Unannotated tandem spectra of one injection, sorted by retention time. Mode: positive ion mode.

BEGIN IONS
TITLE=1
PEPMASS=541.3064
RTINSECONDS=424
153.143 48
161.067 55
177.162 46
189.168 44
209.101 44
236.105 42
271.104 42
330.241 43
347.246 51
348.283 100
359.191 62
362.262 78
368.236 44
369.276 46
371.355 47
379.765 45
405.247 54
441.187 42
495.198 46
498.480 54
521.290 52
538.327 60
END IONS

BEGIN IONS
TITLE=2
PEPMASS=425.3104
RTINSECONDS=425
113.025 9
147.139 9
183.105 10
195.130 16
231.129 9
253.185 10
275.206 10
283.216 10
297.200 10
311.222 11
319.202 13
323.217 56
348.287 100
349.290 27
349.326 10
368.234 10
368.263 10
402.066 10
407.313 13
416.114 10
422.234 15
423.250 12
END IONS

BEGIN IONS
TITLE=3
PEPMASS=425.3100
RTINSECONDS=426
131.022 24
135.046 23
149.938 32
162.069 25
183.097 25
227.111 23
239.166 29
253.179 25
269.178 41
282.183 24
322.215 25
323.219 91
324.221 25
334.174 28
348.287 100
349.289 25
388.331 25
407.243 34
407.313 40
421.971 26
422.246 68
423.244 62
END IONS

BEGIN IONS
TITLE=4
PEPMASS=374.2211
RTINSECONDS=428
115.115 7
121.064 12
127.109 8
134.063 10
135.085 7
149.084 13
150.089 7
164.046 6
164.107 100
165.109 20
175.081 6
181.088 7
190.086 11
244.104 8
247.042 6
313.203 9
318.149 6
333.283 7
335.222 6
346.238 67
347.243 13
372.218 13
END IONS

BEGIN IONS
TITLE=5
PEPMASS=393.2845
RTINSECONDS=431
61.055 90
139.036 89
167.031 72
190.921 70
197.075 70
202.902 82
265.248 84
275.133 72
279.193 74
285.232 80
291.195 72
307.152 84
325.043 89
325.819 100
333.242 72
346.079 82
351.162 74
365.062 89
365.123 82
369.191 70
370.270 93
390.239 72
END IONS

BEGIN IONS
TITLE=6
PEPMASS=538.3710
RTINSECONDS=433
111.028 63
143.088 57
143.109 60
165.079 61
167.075 78
280.903 61
298.175 62
341.151 65
356.741 65
360.275 62
379.077 73
396.210 59
405.233 74
442.982 66
472.264 63
478.320 57
494.963 67
496.344 100
497.341 63
498.498 60
527.889 66
535.318 77
END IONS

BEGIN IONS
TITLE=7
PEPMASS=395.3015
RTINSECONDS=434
133.071 3
149.999 3
164.107 3
226.955 3
241.175 3
278.225 3
287.125 4
333.271 9
335.291 32
336.293 12
345.854 3
353.204 6
384.357 4
391.897 3
393.213 3
393.298 100
END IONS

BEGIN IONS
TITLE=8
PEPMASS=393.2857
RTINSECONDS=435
149.020 14
167.034 10
181.938 10
207.177 14
211.930 13
213.210 10
215.086 10
241.039 10
260.132 12
293.177 10
328.260 15
331.273 10
332.386 9
333.277 100
334.280 42
335.293 40
336.296 15
350.082 10
353.389 12
363.676 9
379.298 9
391.283 15
END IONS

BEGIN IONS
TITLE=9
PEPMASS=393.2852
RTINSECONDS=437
130.060 10
149.023 10
151.088 11
159.115 11
217.148 12
249.022 9
272.177 9
275.229 9
286.919 10
315.162 14
329.262 9
333.275 100
334.279 12
335.255 11
335.289 13
350.100 11
351.013 11
376.296 10
389.080 11
391.169 13
391.219 14
391.303 10
END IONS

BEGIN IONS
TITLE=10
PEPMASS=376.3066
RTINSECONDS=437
113.057 39
114.056 40
123.840 45
149.099 54
164.109 100
165.133 62
176.942 56
184.111 41
224.130 41
244.147 48
250.094 52
253.131 40
263.122 40
301.217 40
319.205 70
333.268 44
337.198 40
337.719 52
346.234 39
347.237 58
357.234 43
374.291 51
END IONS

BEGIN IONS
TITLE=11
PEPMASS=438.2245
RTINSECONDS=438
143.085 47
167.108 47
211.146 47
287.206 50
294.175 49
332.778 54
342.067 49
355.187 55
365.207 64
370.727 47
371.166 100
377.185 57
392.168 52
394.853 52
403.260 56
403.291 64
404.294 66
426.937 62
435.193 54
435.251 84
435.305 79
435.695 56
END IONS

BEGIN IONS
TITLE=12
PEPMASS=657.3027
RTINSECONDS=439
211.109 10
233.154 17
309.089 15
345.243 12
348.292 15
349.292 14
354.227 10
431.258 10
435.205 15
437.113 13
437.263 74
438.263 26
439.240 25
449.233 10
455.277 12
463.246 25
465.301 13
481.253 26
639.312 100
639.953 10
640.317 31
641.312 16
END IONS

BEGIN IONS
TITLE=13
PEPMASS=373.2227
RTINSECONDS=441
111.905 39
123.118 36
164.108 100
188.110 45
219.123 43
235.134 37
236.121 33
251.131 47
251.172 38
254.130 44
267.167 43
279.196 39
291.125 35
291.886 33
293.196 54
298.275 38
343.146 43
343.242 33
347.144 37
355.153 33
371.189 35
371.233 40
END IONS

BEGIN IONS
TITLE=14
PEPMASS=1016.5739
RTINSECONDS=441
382.274 7
437.266 3
482.259 2
639.313 16
640.319 5
657.324 100
658.326 34
659.331 14
660.329 3
END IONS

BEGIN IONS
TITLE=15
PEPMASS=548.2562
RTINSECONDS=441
147.038 58
190.102 50
192.033 59
211.146 72
217.040 56
225.162 51
260.126 58
333.163 50
345.247 60
356.892 55
429.693 67
432.224 50
460.255 71
463.234 54
483.309 60
488.252 100
491.904 55
506.815 58
511.211 64
517.240 62
533.262 50
546.394 62
END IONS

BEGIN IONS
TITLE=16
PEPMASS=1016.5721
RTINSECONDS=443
158.972 2
382.266 3
437.258 3
639.307 19
640.316 5
642.321 3
656.770 2
657.143 2
657.323 100
658.324 46
659.329 18
659.378 4
660.336 2
661.978 2
745.960 2
END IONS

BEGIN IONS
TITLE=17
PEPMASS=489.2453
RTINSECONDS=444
107.127 51
121.064 75
135.074 56
157.071 68
291.189 56
298.928 51
330.079 53
331.074 58
331.175 50
352.899 62
355.217 50
365.165 72
383.145 60
384.166 54
399.183 56
401.181 54
450.237 76
454.266 61
458.185 51
487.289 51
487.355 100
487.417 64
END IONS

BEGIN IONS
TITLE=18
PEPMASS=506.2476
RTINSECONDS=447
138.088 35
145.102 45
147.115 48
158.040 44
164.066 40
164.108 100
192.104 59
193.101 43
195.065 41
201.090 48
206.170 50
249.114 40
322.262 40
331.193 35
343.091 41
368.286 48
393.316 59
398.279 47
437.933 40
471.298 38
503.302 37
503.342 59
END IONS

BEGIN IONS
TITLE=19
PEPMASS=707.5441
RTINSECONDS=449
107.051 2
149.130 2
177.120 2
178.116 2
253.040 3
288.175 2
288.925 3
309.988 3
313.114 3
346.198 3
347.184 3
347.232 3
348.286 32
349.291 12
350.287 3
382.229 3
382.272 100
383.276 35
385.274 3
437.151 2
505.808 2
686.488 3
END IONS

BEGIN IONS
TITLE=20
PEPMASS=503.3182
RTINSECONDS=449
103.053 30
111.115 26
129.068 29
145.116 27
151.103 28
154.095 24
163.091 27
164.109 47
187.148 24
192.101 100
193.105 28
194.035 31
231.138 29
247.139 25
250.104 26
280.160 28
281.141 24
322.116 27
348.342 26
427.279 25
460.209 50
493.712 25
END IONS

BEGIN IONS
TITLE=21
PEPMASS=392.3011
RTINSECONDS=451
135.986 6
149.022 15
150.088 7
220.169 20
221.174 100
222.180 14
236.163 38
238.179 8
250.178 32
262.178 8
263.179 9
276.196 10
290.212 6
291.203 8
309.925 6
316.256 10
317.273 6
326.238 6
347.324 9
350.175 7
374.299 25
376.323 9
END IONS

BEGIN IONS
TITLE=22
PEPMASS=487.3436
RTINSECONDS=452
161.135 62
163.094 68
167.994 66
174.085 60
181.064 63
185.030 53
220.206 53
305.133 53
310.149 67
350.883 56
357.840 72
358.152 57
392.306 58
420.208 82
425.512 70
448.318 58
449.127 58
452.256 76
468.319 57
472.281 60
479.784 54
485.282 100
END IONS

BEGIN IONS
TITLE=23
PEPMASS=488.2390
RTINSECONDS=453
105.067 66
179.038 61
192.098 84
254.083 55
256.193 55
262.175 51
270.853 62
309.155 57
330.237 100
335.168 52
346.258 51
350.172 59
357.227 87
397.027 76
413.861 54
421.924 55
431.229 60
434.028 63
466.243 51
485.298 54
486.245 67
486.460 52
END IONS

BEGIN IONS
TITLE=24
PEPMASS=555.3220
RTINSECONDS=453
107.084 72
164.955 63
185.009 65
188.977 86
207.137 77
216.056 65
254.070 62
279.201 60
322.152 60
348.257 92
371.233 63
372.164 69
373.207 100
374.246 65
451.273 68
479.210 66
486.877 69
488.253 74
493.266 65
517.019 62
517.254 68
553.361 75
END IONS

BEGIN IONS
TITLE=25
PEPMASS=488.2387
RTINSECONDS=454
144.183 46
152.948 45
180.022 46
228.210 50
238.113 47
262.172 68
265.035 56
271.157 46
279.198 74
281.151 50
311.132 49
333.138 45
359.155 44
382.666 50
391.334 60
392.311 77
414.359 46
418.029 49
421.078 48
428.519 51
485.286 67
485.319 100
END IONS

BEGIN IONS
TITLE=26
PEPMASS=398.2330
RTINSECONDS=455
104.060 6
130.058 6
161.128 6
169.085 7
223.092 9
245.191 6
245.222 6
261.212 7
263.175 8
269.097 6
293.125 7
298.348 8
311.290 7
323.195 7
338.975 6
367.214 6
370.842 6
372.270 6
372.880 6
377.139 8
395.324 11
396.285 100
END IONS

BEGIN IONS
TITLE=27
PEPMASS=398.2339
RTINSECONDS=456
105.073 4
120.085 5
122.091 4
137.133 4
171.112 4
197.189 6
197.894 4
201.067 4
218.196 4
276.204 4
286.302 4
300.316 4
305.112 4
307.205 5
316.394 4
346.038 5
346.105 6
357.200 6
360.064 5
395.308 5
396.178 4
396.289 100
END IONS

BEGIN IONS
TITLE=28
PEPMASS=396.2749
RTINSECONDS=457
98.975 20
107.098 24
133.103 20
217.098 24
262.913 22
263.183 100
279.189 22
295.152 23
295.210 22
305.039 21
309.207 23
321.084 22
333.295 22
334.013 21
355.210 24
357.142 22
372.250 24
375.247 26
375.304 46
387.210 23
393.299 64
394.299 26
END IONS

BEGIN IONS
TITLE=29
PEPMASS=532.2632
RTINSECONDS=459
130.072 40
164.107 46
165.118 42
176.118 48
223.154 42
231.099 48
251.122 39
281.111 47
283.089 44
316.193 42
346.237 61
347.280 39
374.231 61
382.277 57
436.276 98
437.283 41
472.257 100
473.266 57
483.086 42
488.340 41
529.315 66
529.799 40
END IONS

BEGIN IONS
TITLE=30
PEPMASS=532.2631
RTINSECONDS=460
111.108 37
133.097 40
145.068 88
164.108 42
176.110 69
177.125 39
183.041 42
190.089 37
201.126 39
202.121 40
221.152 37
363.084 42
390.259 38
394.153 54
436.280 100
456.127 37
465.027 38
472.258 92
473.264 50
493.062 38
529.414 40
530.338 69
END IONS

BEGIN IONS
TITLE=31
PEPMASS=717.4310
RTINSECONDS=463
190.081 6
221.151 13
226.952 6
227.192 6
287.162 6
291.156 7
304.904 6
313.181 7
334.203 11
335.203 6
347.373 6
348.056 6
348.287 100
349.290 38
379.247 6
392.161 21
393.159 18
394.154 9
499.304 6
547.293 6
714.349 6
714.442 10
END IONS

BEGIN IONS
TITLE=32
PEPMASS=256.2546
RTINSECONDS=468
97.103 79
107.086 67
111.119 82
116.108 89
119.081 84
123.073 88
142.021 98
155.109 81
159.120 81
163.150 84
184.105 100
188.982 84
207.174 81
213.920 77
214.922 61
232.031 67
239.148 65
254.076 63
END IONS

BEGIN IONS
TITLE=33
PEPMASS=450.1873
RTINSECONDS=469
135.042 10
181.128 8
191.119 8
202.815 8
204.095 8
215.150 7
219.180 11
234.080 8
247.165 17
250.108 28
261.102 8
333.334 7
360.217 18
365.096 8
392.241 32
393.245 9
400.207 19
414.223 100
415.229 18
424.252 7
433.882 8
448.273 9
END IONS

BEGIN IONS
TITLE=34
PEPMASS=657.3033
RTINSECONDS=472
90.975 46
153.126 55
236.240 50
246.120 47
277.227 53
280.114 50
301.231 60
309.095 85
333.654 56
337.112 49
352.266 51
371.049 48
374.232 61
423.224 48
481.264 58
543.291 55
560.321 51
570.329 65
593.723 47
639.326 100
653.406 66
654.291 49
END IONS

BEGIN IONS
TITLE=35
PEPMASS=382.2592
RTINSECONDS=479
143.028 75
145.947 77
172.102 93
173.120 89
219.916 93
226.957 74
267.089 79
279.192 72
291.142 90
305.171 100
314.168 82
317.166 79
325.265 72
332.680 85
336.214 77
339.095 95
344.220 75
349.107 70
359.181 87
379.281 89
379.325 72
380.242 82
END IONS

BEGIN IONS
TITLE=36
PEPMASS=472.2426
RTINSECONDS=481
133.101 38
171.026 39
219.129 40
234.143 35
238.084 61
301.988 41
309.112 39
310.180 43
325.267 35
340.897 38
344.219 35
347.241 36
360.921 41
387.402 37
389.135 40
393.242 49
423.723 36
435.263 47
436.280 100
442.220 46
469.296 54
470.164 38
END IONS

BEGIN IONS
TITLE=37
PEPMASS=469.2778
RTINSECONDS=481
121.101 16
137.093 16
141.071 16
145.065 25
161.062 18
161.087 15
176.103 15
186.060 15
187.074 16
235.176 16
239.084 15
261.190 15
290.917 19
350.338 27
393.254 23
398.884 18
437.079 16
437.283 18
466.288 15
466.535 100
467.290 24
467.541 47
END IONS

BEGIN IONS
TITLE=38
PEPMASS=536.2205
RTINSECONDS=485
111.083 65
134.060 89
140.033 70
143.143 86
158.977 76
166.137 65
176.075 66
179.061 68
190.089 70
234.079 86
257.060 70
276.121 76
291.193 65
343.921 66
403.201 77
418.252 92
419.254 68
472.250 87
478.269 75
488.221 100
504.238 68
534.271 87
END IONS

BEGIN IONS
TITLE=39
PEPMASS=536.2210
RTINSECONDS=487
146.108 85
158.965 72
175.070 70
177.115 85
179.125 64
226.952 69
242.171 66
259.171 76
273.186 100
278.209 62
293.165 81
305.206 65
369.024 84
426.219 64
440.243 76
467.803 65
478.284 68
494.243 76
507.174 69
533.297 97
533.830 68
534.357 70
END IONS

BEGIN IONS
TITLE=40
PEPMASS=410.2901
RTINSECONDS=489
149.097 74
169.129 100
176.916 74
185.044 64
213.048 67
215.054 69
237.070 83
243.008 60
329.946 72
330.933 64
333.236 71
339.327 64
368.294 66
369.200 53
369.904 76
371.164 79
372.200 67
388.226 62
389.293 64
395.344 64
395.376 67
408.317 67
END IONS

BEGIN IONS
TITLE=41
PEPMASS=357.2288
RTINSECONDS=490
96.086 54
163.982 51
189.078 58
202.894 62
209.107 50
212.241 51
237.042 62
243.113 52
257.083 54
269.867 51
273.884 55
279.193 74
288.931 45
309.071 50
328.264 100
354.314 61
355.278 48
355.330 48
355.408 55
END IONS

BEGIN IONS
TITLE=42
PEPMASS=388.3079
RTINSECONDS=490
91.054 4
104.056 4
105.069 22
106.070 4
123.098 4
148.075 4
190.127 5
190.163 5
194.199 5
195.107 4
210.104 4
216.138 6
236.209 4
284.206 4
301.076 4
302.085 4
308.144 4
329.136 4
356.296 100
357.296 30
357.339 5
358.304 6
END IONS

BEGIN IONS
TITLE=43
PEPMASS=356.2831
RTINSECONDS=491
105.070 78
122.100 60
123.100 51
126.947 51
137.140 52
159.088 54
173.114 51
183.108 60
185.117 47
190.904 64
210.115 59
211.059 52
220.936 51
263.136 53
288.921 100
302.310 60
313.293 63
315.213 55
332.357 56
338.341 49
349.784 52
354.345 47
END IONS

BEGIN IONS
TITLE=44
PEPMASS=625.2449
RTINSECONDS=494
110.060 60
151.079 70
179.117 60
207.140 67
207.186 75
233.155 61
279.191 84
301.183 61
330.021 75
363.187 81
422.251 81
424.890 86
465.224 87
466.234 97
489.348 67
493.264 100
495.260 65
521.252 61
538.258 81
539.261 81
564.800 62
565.246 92
END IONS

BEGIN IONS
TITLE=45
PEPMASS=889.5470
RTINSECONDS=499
95.049 8
109.062 9
117.064 8
157.053 8
164.107 76
165.112 12
258.057 8
332.194 7
336.301 8
346.236 35
347.243 16
348.255 7
358.163 9
374.232 100
375.236 26
376.246 13
391.235 8
414.222 11
416.280 10
482.862 9
505.329 11
755.491 10
END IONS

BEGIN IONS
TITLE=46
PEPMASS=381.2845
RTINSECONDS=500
111.993 55
156.057 54
163.109 53
174.218 55
207.186 71
208.006 55
214.077 57
227.134 50
259.119 57
279.082 55
281.140 57
291.138 57
296.819 57
301.089 53
316.181 59
317.173 51
333.101 51
337.682 67
350.152 58
359.860 53
366.722 57
379.418 100
END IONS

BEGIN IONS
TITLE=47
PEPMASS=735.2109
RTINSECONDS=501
249.098 14
392.156 16
435.196 15
436.204 15
515.177 87
516.183 22
517.177 61
518.179 26
519.157 21
533.193 26
535.181 18
541.161 17
543.149 21
544.181 14
561.174 18
601.341 14
717.222 100
718.229 24
719.224 89
720.225 45
721.224 14
732.555 14
END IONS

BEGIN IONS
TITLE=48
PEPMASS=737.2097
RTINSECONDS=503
233.153 4
241.125 4
309.092 9
435.209 5
515.176 14
516.181 8
517.172 16
518.171 6
519.186 5
533.189 4
535.183 4
541.160 8
543.153 4
559.162 5
634.252 4
717.225 20
718.226 10
719.223 31
719.330 4
720.226 8
735.236 100
735.479 6
END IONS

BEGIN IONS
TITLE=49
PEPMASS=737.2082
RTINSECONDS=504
158.968 10
226.957 31
333.091 14
362.933 11
410.346 15
424.885 19
470.209 11
515.181 18
516.184 13
517.170 20
518.198 12
519.198 11
533.184 19
640.328 13
661.346 13
717.236 26
719.223 21
733.386 12
734.395 15
735.233 100
735.414 15
735.502 30
END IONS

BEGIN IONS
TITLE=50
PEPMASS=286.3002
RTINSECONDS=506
117.092 31
119.082 30
123.118 33
143.891 29
149.014 31
155.179 31
172.100 28
189.164 50
196.179 28
197.156 36
207.175 29
215.039 29
217.119 35
217.163 28
220.938 31
238.177 29
248.256 33
256.174 35
267.161 28
267.216 32
284.065 33
284.295 100
END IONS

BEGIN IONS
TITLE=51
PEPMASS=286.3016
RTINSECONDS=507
91.054 30
96.090 45
123.118 33
124.076 40
137.070 36
146.823 44
189.163 41
190.028 42
201.084 35
207.171 58
207.794 31
223.110 32
226.850 35
245.159 42
249.252 37
259.251 33
260.097 36
268.163 33
268.261 37
270.313 32
284.293 100
284.323 68
END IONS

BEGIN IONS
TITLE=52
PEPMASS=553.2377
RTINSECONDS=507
91.054 57
173.060 56
185.112 48
197.128 53
207.174 71
307.118 57
310.198 48
373.214 57
373.241 49
375.147 45
398.210 55
419.179 52
486.903 53
509.390 52
511.274 49
517.218 49
518.830 78
522.022 52
523.815 52
537.421 49
551.336 51
551.371 100
END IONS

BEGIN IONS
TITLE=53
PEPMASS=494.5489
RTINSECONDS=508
139.039 50
149.133 52
161.153 54
169.018 45
190.176 49
202.056 47
226.952 45
242.279 46
246.857 50
249.155 50
255.200 100
267.167 60
279.235 49
287.229 46
288.922 97
295.197 49
323.224 46
331.244 54
335.259 49
401.309 56
467.136 48
492.545 51
END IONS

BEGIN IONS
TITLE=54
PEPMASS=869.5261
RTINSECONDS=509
109.060 6
158.964 5
164.108 5
164.150 6
241.125 5
279.203 6
331.237 5
334.275 5
335.138 6
345.225 5
374.231 12
414.220 5
421.290 6
431.927 6
472.260 5
545.915 5
553.177 5
553.255 100
554.263 37
555.255 12
747.755 5
867.571 7
END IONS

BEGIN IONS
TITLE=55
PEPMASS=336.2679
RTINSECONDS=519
112.988 54
160.141 40
178.127 92
185.128 39
187.133 100
189.119 48
196.145 56
198.132 61
210.141 64
258.284 43
267.118 39
274.203 51
276.144 47
281.208 80
287.807 41
293.213 43
299.226 45
302.286 42
312.224 46
318.237 39
333.297 42
334.154 44
END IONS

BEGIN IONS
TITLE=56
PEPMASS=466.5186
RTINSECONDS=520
133.085 21
135.058 20
137.091 19
149.070 25
150.077 22
152.108 19
200.957 22
217.136 24
227.153 21
233.072 23
270.332 21
316.982 26
319.001 19
339.285 32
340.167 21
362.690 21
379.321 20
387.254 20
405.298 20
423.240 100
463.288 27
463.770 23
END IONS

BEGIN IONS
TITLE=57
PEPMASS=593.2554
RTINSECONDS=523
149.055 16
215.176 15
240.168 17
295.097 15
361.273 17
376.149 15
447.206 26
448.221 27
456.840 16
460.218 21
462.231 34
487.201 16
505.223 29
521.203 18
533.253 100
534.253 29
562.366 16
564.236 19
573.345 16
574.355 18
578.238 17
591.396 24
END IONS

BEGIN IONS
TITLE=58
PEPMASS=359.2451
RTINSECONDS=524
122.097 42
158.967 32
216.132 37
220.928 36
259.023 39
267.284 35
288.938 45
317.201 41
328.262 100
341.301 73
341.327 36
357.196 35
END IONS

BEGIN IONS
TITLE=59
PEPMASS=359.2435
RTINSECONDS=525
144.077 41
154.134 41
158.968 72
211.106 51
220.933 41
226.951 54
239.161 38
249.268 45
274.144 44
288.921 42
289.178 40
305.262 44
315.181 43
316.100 44
324.827 41
327.009 47
328.264 99
329.251 40
341.294 40
357.149 78
357.199 41
357.246 100
END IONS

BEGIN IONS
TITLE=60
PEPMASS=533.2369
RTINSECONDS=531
374.799 16
386.791 20
430.262 15
444.235 18
456.224 21
459.259 15
471.254 21
472.266 26
475.222 21
476.250 15
485.205 20
486.202 15
490.241 16
500.214 78
500.330 20
501.226 26
505.264 38
507.263 16
515.101 20
515.246 100
516.246 49
530.435 18
END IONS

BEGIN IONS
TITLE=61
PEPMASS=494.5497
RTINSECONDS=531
119.081 18
204.160 24
226.957 31
239.157 27
246.132 18
270.310 22
277.807 20
288.922 100
293.179 22
294.930 24
301.176 20
355.228 25
362.936 22
418.264 21
425.347 18
433.231 21
437.187 20
450.247 26
464.794 24
479.396 18
480.390 19
491.295 19
END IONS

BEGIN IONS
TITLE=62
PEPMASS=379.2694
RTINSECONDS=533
107.047 34
137.135 40
145.945 32
150.141 38
152.054 41
197.063 29
263.168 30
279.092 33
295.195 69
301.212 49
304.682 36
313.180 30
313.206 82
314.214 33
337.306 100
338.338 30
349.784 39
350.220 30
358.258 31
361.300 33
377.229 40
377.295 33
END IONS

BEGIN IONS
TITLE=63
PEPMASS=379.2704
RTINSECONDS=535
111.041 30
133.099 35
145.941 29
147.942 30
186.123 29
243.937 32
252.796 29
254.159 36
255.172 29
256.225 28
279.207 50
281.154 41
295.199 100
301.204 28
309.130 28
313.209 48
314.207 30
331.218 40
331.393 28
365.093 32
377.227 43
377.313 36
END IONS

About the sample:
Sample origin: Cyanobacteria
Acquired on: maXis
Preparation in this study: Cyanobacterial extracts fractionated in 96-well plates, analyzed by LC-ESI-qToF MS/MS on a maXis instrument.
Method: LC-ESI-qToF MS/MS, maXis
Study: Cyanobacteria
Repository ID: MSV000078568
